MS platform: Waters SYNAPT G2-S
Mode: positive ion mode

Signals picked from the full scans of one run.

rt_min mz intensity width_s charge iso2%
0.70 171.149 1.2e3 29 - -
0.76 180.894 4.2e3 20 - -
0.76 187.058 3.8e3 17 - -
0.76 160.097 3.8e3 24 - -
0.76 244.079 3.6e3 17 - -
0.76 196.868 3.2e3 17 - -
0.76 218.988 3.0e3 20 - -
0.76 174.998 8.8e2 32 - -
0.84 125.071 4.4e3 13 - -
0.84 333.044 4.2e3 20 - -
0.84 156.077 4.0e3 25 - -
0.84 159.076 3.8e3 25 - -
0.84 195.076 3.4e3 17 - -
0.84 110.071 3.3e3 29 - -
0.84 112.051 3.3e3 29 - -
0.84 130.086 3.2e3 25 - -
0.84 170.081 3.1e3 13 - -
0.84 146.117 3.0e3 13 - -
0.84 241.129 2.8e3 17 - -
0.84 123.055 2.6e3 13 - -
0.84 110.060 2.5e3 24 - -
0.84 187.108 2.5e3 17 - -
0.84 255.134 2.4e3 17 - -
0.84 269.123 2.3e3 20 - -
0.84 186.076 2.1e3 20 - -
0.84 225.086 2.0e3 17 - -
0.84 188.091 2.0e3 13 - -
0.84 246.133 1.8e3 25 - -
0.84 102.055 1.5e3 29 - -
0.84 245.113 1.5e3 13 - -
0.84 211.106 1.5e3 21 - -
0.84 115.039 1.3e3 24 - -
0.84 299.038 1.2e3 34 - -
0.84 313.051 1.2e3 60 - -
0.84 134.027 1.1e3 37 - -
0.90 111.007 3.2e3 15 - -
0.90 177.039 3.0e3 12 - -
0.90 204.085 2.6e3 20 - -
0.90 209.055 2.3e3 12 - -
0.90 113.023 2.3e3 15 - -
0.90 158.912 1.7e3 17 - -
0.90 332.094 1.1e3 24 - -
0.98 404.997 2.7e3 17 - -
0.98 377.987 2.1e3 17 - -
0.98 280.088 9.1e2 20 - -
0.98 141.053 6.5e2 17 - -
1.04 144.065 3.9e3 25 - -
1.04 339.068 2.0e3 17 - -
1.04 197.005 1.8e3 33 - -
1.04 288.051 1.0e3 28 - -
1.04 361.007 7.8e2 15 - -
1.10 226.118 3.9e3 24 - -
1.10 383.093 3.8e3 28 - -
1.10 499.113 2.5e3 24 - -
1.10 173.056 2.0e3 15 - -
1.10 299.086 8.1e2 16 - -
1.10 186.992 7.5e2 20 - -
1.18 143.034 3.1e3 24 - -
1.18 224.066 2.4e3 20 - -
1.18 227.139 2.3e3 16 - -
1.18 261.144 2.1e3 28 - -
1.18 284.073 1.9e3 35 - -
1.18 157.012 1.9e3 20 - -
1.18 255.047 1.4e3 16 - -
1.24 112.050 4.0e3 25 - -
1.24 222.073 2.6e3 12 - -
1.24 310.100 2.6e3 37 - -
1.24 172.096 2.1e3 16 - -
1.24 281.073 1.9e3 21 - -
1.24 288.118 1.9e3 16 - -
1.24 147.076 1.9e3 20 - -
1.24 335.063 1.9e3 20 - -
1.24 224.053 1.4e3 28 - -
1.24 418.131 8.0e2 21 - -
1.24 273.975 7.4e2 28 - -
1.24 242.101 7.2e2 28 - -
1.24 230.044 6.5e2 20 - -
1.24 128.046 6.0e2 21 - -
1.24 378.136 6.0e2 21 - -
1.24 154.965 5.2e2 23 - -
1.24 186.020 4.7e2 36 - -
1.32 199.107 3.9e3 23 - -
1.32 302.159 3.4e3 21 - -
1.32 229.031 3.3e3 20 - -
1.32 365.173 2.8e3 20 - -
1.32 185.042 2.5e3 20 - -
1.32 194.043 2.5e3 21 - -
1.32 349.138 2.4e3 16 - -
1.32 242.063 2.4e3 20 - -
1.32 230.081 1.9e3 16 - -
1.32 405.105 1.9e3 16 - -
1.32 229.096 1.5e3 16 - -
1.32 350.122 1.4e3 16 - -
1.32 332.112 1.2e3 16 - -
1.32 331.128 1.1e3 16 - -
1.32 208.060 1.1e3 40 - -
1.32 180.087 8.5e2 16 - -
1.32 376.111 7.7e2 16 - -
1.32 263.075 7.7e2 16 - -
1.37 269.109 3.5e3 20 - -
1.37 151.061 3.4e3 16 - -
1.37 308.084 1.7e3 20 - -
1.37 354.128 1.5e3 20 - -
1.37 176.043 1.1e3 20 - -
1.37 113.964 1.0e3 53 - -
1.37 324.059 9.7e2 28 - -
1.37 217.016 6.8e2 25 - -
1.37 143.002 6.3e2 20 - -
1.37 269.063 5.3e2 20 - -
1.37 413.264 5.0e2 32 - -
1.45 104.070 3.3e3 16 - -
1.45 143.082 3.2e3 15 - -
1.45 125.071 2.5e3 15 - -
1.45 195.076 2.4e3 15 - -
1.45 501.082 2.3e3 20 - -
1.45 234.084 2.2e3 15 - -
1.45 341.093 1.3e3 28 - -
1.45 283.041 6.3e2 25 - -
1.51 184.059 3.6e3 15 - -
1.51 149.023 2.9e3 28 - -
1.51 156.113 2.6e3 12 - -
1.51 261.083 1.9e3 45 - -
1.51 191.032 1.0e3 15 - -
1.51 221.003 8.0e2 20 - -
1.51 250.959 7.8e2 45 - -
1.57 167.031 4.3e3 15 - -
1.57 157.076 3.7e3 15 - -
1.57 365.044 3.4e3 16 - -
1.57 359.037 3.2e3 15 - -
1.57 234.037 2.6e3 24 - -
1.57 140.070 2.2e3 37 - -
1.57 215.052 1.2e3 15 - -
1.57 186.055 1.1e3 28 - -
1.57 155.082 1.0e3 16 - -
1.57 407.113 1.0e3 12 - -
1.57 137.987 5.0e2 28 - -
1.65 159.065 4.0e3 20 - -
1.65 158.060 3.4e3 36 - -
1.65 212.103 3.1e3 15 - -
1.65 251.009 1.7e3 20 - -
1.65 300.051 1.7e3 17 - -
1.65 215.102 1.5e3 12 - -
1.71 125.023 3.5e3 21 - -
1.71 222.074 3.2e3 32 - -
1.71 180.102 2.9e3 46 - -
1.71 397.159 2.9e3 25 - -
1.71 345.077 2.6e3 20 - -
1.71 311.122 2.5e3 25 - -
1.71 341.047 2.5e3 17 - -
1.71 287.099 7.9e2 48 - -
1.79 158.081 3.5e3 21 - -
1.79 279.095 3.2e3 25 - -
1.85 163.087 4.4e3 24 - -
1.85 251.101 3.3e3 21 - -
1.85 375.223 2.8e3 17 - -
1.85 170.117 2.5e3 25 - -
1.85 100.076 2.5e3 20 - -
1.85 226.068 2.4e3 21 - -
1.85 293.149 2.4e3 29 - -
1.85 156.102 2.1e3 20 - -
1.93 177.102 3.3e3 24 - -
1.93 319.068 3.2e3 20 - -
1.93 183.064 3.1e3 38 - -
1.93 239.139 3.0e3 29 - -
1.93 413.103 2.4e3 29 - -
1.93 162.022 2.1e3 34 - -
1.93 165.102 1.9e3 25 - -
1.93 271.079 1.8e3 32 - -
1.93 292.102 1.6e3 20 - -
1.93 138.091 1.4e3 25 - -
1.99 274.091 4.0e3 26 - -
1.99 151.123 3.8e3 25 - -
1.99 215.139 3.8e3 17 - -
1.99 156.077 3.1e3 38 - -
1.99 241.069 2.8e3 21 - -
1.99 154.086 2.7e3 38 - -
1.99 256.117 2.5e3 24 - -
1.99 286.072 2.2e3 29 - -
1.99 179.082 1.7e3 26 - -
2.05 315.103 4.1e3 12 - -
2.05 189.126 3.7e3 50 - -
2.05 339.068 3.5e3 16 - -
2.05 199.095 2.1e3 45 - -
2.05 223.144 1.8e3 29 - -
2.05 127.050 1.3e3 25 - -
2.13 208.097 4.1e3 26 - -
2.13 227.088 4.0e3 29 - -
2.13 164.071 3.9e3 41 - -
2.13 276.084 3.4e3 33 - -
2.13 306.139 3.4e3 24 - -
2.13 194.080 3.3e3 29 - -
2.13 386.149 2.4e3 25 - -
2.13 171.115 2.0e3 42 - -
2.13 176.071 1.3e3 41 - -
2.19 179.070 4.3e3 29 - -
2.19 417.134 3.9e3 29 - -
2.19 181.085 3.7e3 54 - -
2.19 221.128 3.7e3 29 - -
2.19 285.093 3.6e3 41 - -
2.19 273.093 3.4e3 46 - -
